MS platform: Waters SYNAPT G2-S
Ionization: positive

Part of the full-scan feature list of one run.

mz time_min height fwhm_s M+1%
431.3908 22.86 4.5e2 42 -
266.1961 22.86 4.3e2 132 -
372.6576 22.86 4.2e2 34 -
299.1613 22.86 4.1e2 91 -
844.7022 22.86 3.4e2 25 -
803.6597 22.92 7.4e2 86 -
547.3626 22.92 6.0e2 57 -
786.6092 22.92 5.2e2 57 -
212.1655 22.92 5.0e2 120 -
839.6087 22.92 4.7e2 33 -
810.7518 22.92 4.6e2 106 -
746.5632 22.92 4.5e2 37 -
270.3150 22.92 4.0e2 29 -
586.2907 22.92 4.0e2 34 -
238.1802 22.92 3.7e2 37 -
831.6731 22.98 1.3e3 37 -
517.3494 22.98 6.6e2 71 -
841.6774 22.98 5.6e2 32 -
703.5003 22.98 5.2e2 37 -
520.3307 22.98 4.6e2 64 -
564.3537 22.98 4.5e2 33 -
277.1896 22.98 3.9e2 25 -
706.1298 23.06 1.6e3 176 -
787.5947 23.06 9.3e2 49 -
843.6591 23.06 7.7e2 49 -
503.3350 23.06 6.8e2 132 -
705.4884 23.06 5.7e2 78 -
709.4387 23.06 4.5e2 20 -
614.4783 23.06 3.3e2 29 -
688.2092 23.12 8.7e2 66 -
693.4490 23.12 7.4e2 57 -
102.9689 23.12 6.1e2 94 -
817.6805 23.12 6.0e2 52 -
837.2248 23.12 5.9e2 44 -
262.1779 23.12 5.5e2 94 -
835.5883 23.12 5.4e2 22 -
542.2658 23.12 5.1e2 143 -
733.5493 23.12 4.8e2 78 -
696.4389 23.12 4.6e2 42 -
125.0262 23.12 4.6e2 115 -
761.5581 23.12 4.4e2 34 -
749.5212 23.12 4.4e2 41 -
146.1658 23.12 4.4e2 45 -
429.2976 23.12 4.2e2 22 -
641.5903 23.12 4.0e2 41 -
215.1261 23.12 3.2e2 29 -
153.0906 23.12 3.2e2 25 -
369.4283 23.20 5.8e2 94 -
745.5597 23.20 5.2e2 45 -
315.1782 23.20 4.4e2 29 -
431.0857 23.20 3.9e2 37 -
373.2192 23.20 3.8e2 29 -
787.6095 23.26 9.5e2 90 75
803.6484 23.26 9.3e2 29 -
762.5658 23.26 5.5e2 45 -
516.5410 23.26 5.2e2 90 -
731.5266 23.26 4.6e2 82 -
332.2130 23.26 4.5e2 45 -
101.9505 23.26 4.2e2 37 -
370.3854 23.26 4.1e2 103 -
747.5509 23.26 3.9e2 25 -
604.5352 23.26 3.3e2 37 -
687.4509 23.26 3.0e2 57 -
709.4491 23.34 7.5e2 42 -
665.4200 23.34 7.2e2 140 -
356.0657 23.34 6.2e2 32 -
437.2347 23.34 6.1e2 74 -
313.3210 23.34 5.9e2 143 -
703.4150 23.34 5.8e2 165 -
776.5878 23.34 5.5e2 49 -
430.2405 23.34 4.9e2 37 -
485.2995 23.34 4.6e2 44 -
240.9860 23.34 4.5e2 62 -
844.6672 23.34 4.4e2 24 -
839.6195 23.40 9.0e2 25 -
837.5973 23.40 7.2e2 29 -
369.3883 23.40 6.4e2 37 -
819.6706 23.40 6.0e2 53 -
774.5910 23.40 5.5e2 66 -
271.1514 23.40 5.2e2 102 -
103.9562 23.40 4.6e2 212 -
345.1400 23.40 4.6e2 49 -
405.2288 23.40 4.1e2 25 -
234.1854 23.40 3.6e2 41 -
533.3434 23.45 9.1e2 106 -
178.1241 23.45 6.4e2 86 -
441.2980 23.45 5.6e2 34 -
135.1209 23.45 5.1e2 106 -
649.4332 23.45 4.9e2 25 -
523.6005 23.45 4.9e2 66 -
818.6522 23.45 4.5e2 78 -
764.2130 23.45 3.9e2 20 -
155.1179 23.45 3.5e2 20 -
782.1487 23.53 1.1e3 147 -
844.6788 23.53 9.8e2 94 76
323.1961 23.53 5.8e2 78 -
820.7359 23.53 5.1e2 32 -
432.2779 23.53 4.7e2 69 -
162.0915 23.53 4.4e2 29 -
457.3029 23.53 4.1e2 34 -
